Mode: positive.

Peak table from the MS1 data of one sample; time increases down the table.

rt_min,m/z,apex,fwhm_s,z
11.14,425.840,2.9e3,34,-
11.14,156.990,2.5e3,39,-
11.16,234.946,3.4e3,2,-
11.18,112.956,3.8e3,6,-
11.18,272.933,2.7e3,2,-
11.19,220.169,2.6e3,4,-
11.20,236.939,5.0e3,6,-
11.20,155.976,4.7e3,25,-
11.20,261.898,3.3e3,13,-
11.20,239.966,2.5e3,4,-
11.21,260.925,4.7e3,8,-
11.21,274.958,3.2e3,7,-
11.22,231.904,2.7e3,7,-
11.23,257.975,6.1e3,13,-
11.23,234.946,2.8e3,7,-
11.27,257.979,6.6e3,7,-
11.30,111.968,4.0e3,5,-
11.31,272.933,3.1e3,10,-
11.32,279.907,4.6e3,22,-
11.33,220.169,3.3e3,4,-
11.33,259.892,2.9e3,2,-
11.34,112.955,3.5e3,10,-
11.35,236.939,4.7e3,8,-
11.35,278.932,3.7e3,2,-
11.36,217.997,3.6e3,3,-
11.37,236.936,4.6e3,3,-
11.37,130.015,4.1e3,21,-
11.37,257.975,8.4e3,5,-
11.37,254.997,5.7e3,39,-
11.37,357.080,2.9e3,18,-
11.40,194.156,4.7e3,2,-
11.42,247.891,2.8e3,15,-
11.43,220.166,3.4e3,2,1
11.44,217.994,3.4e3,14,-
11.44,271.913,1.0e4,4,-
11.45,278.935,3.9e3,11,-
11.46,231.904,3.0e3,14,-
11.47,261.898,2.6e3,28,-
11.47,239.966,3.2e3,3,-
11.49,257.975,8.8e3,3,-
11.50,88.952,2.1e4,2,-
11.50,198.941,1.5e4,2,-
11.50,77.038,1.3e4,1,-
11.50,188.921,1.2e4,2,-
11.50,231.909,9.6e3,2,-
11.50,280.100,9.2e3,3,-
11.50,220.876,8.2e3,2,-
11.50,297.926,6.6e3,1,-
11.50,368.846,6.4e3,2,-
11.50,101.952,3.7e3,2,-
11.50,464.813,2.9e3,2,-
11.51,239.962,3.1e3,3,-
11.51,357.076,3.5e3,15,-
11.52,260.925,4.1e3,23,-
11.52,219.896,3.4e3,3,-
11.53,279.907,4.3e3,3,-
11.54,239.966,3.0e3,2,-
11.55,257.979,9.1e3,3,-
11.56,216.083,3.0e3,3,-
11.57,155.977,3.3e3,15,-
11.59,231.904,3.3e3,3,-
11.59,241.995,2.5e3,6,-
11.61,236.942,4.1e3,3,-
11.61,278.935,3.5e3,19,-
11.61,263.928,2.7e3,8,-
11.63,257.979,9.9e3,5,-
11.63,239.962,3.1e3,2,-
11.64,279.907,4.2e3,6,-
11.65,236.936,4.6e3,6,-
11.65,217.994,2.6e3,6,-
11.66,220.166,3.6e3,13,-
11.66,239.966,3.2e3,4,-
11.67,216.083,3.1e3,4,-
11.70,274.965,3.9e3,3,-
11.70,236.939,3.9e3,3,-
11.70,278.932,2.9e3,3,-
11.71,272.933,3.4e3,4,-
11.72,274.961,4.1e3,3,-
11.73,241.995,2.9e3,6,-
11.74,274.965,4.1e3,2,-
11.75,220.169,3.4e3,2,-
11.76,254.997,4.6e3,2,-
11.78,272.936,3.4e3,3,-
11.79,255.942,9.4e3,8,-
11.80,272.933,3.2e3,6,-
11.81,274.965,4.0e3,2,-
11.81,216.086,3.2e3,4,-
11.81,231.904,3.4e3,3,-
11.82,255.000,4.4e3,3,-
11.83,260.922,3.1e3,2,-
11.83,217.997,2.5e3,7,-
11.84,274.961,4.1e3,1,-
11.85,255.942,9.1e3,7,-
11.86,156.041,2.9e3,2,-
11.87,218.000,3.1e3,2,-
11.87,357.074,3.4e3,2,-
11.88,274.961,4.3e3,3,-
11.88,231.907,3.6e3,3,-
11.89,257.975,1.1e4,17,-
11.89,239.966,3.2e3,5,-
11.90,278.932,3.0e3,3,-
11.91,185.559,3.7e3,52,-
11.92,271.913,6.1e3,3,-
11.94,236.939,3.4e3,5,-
11.94,220.166,3.5e3,6,-
11.95,275.987,2.8e3,10,-
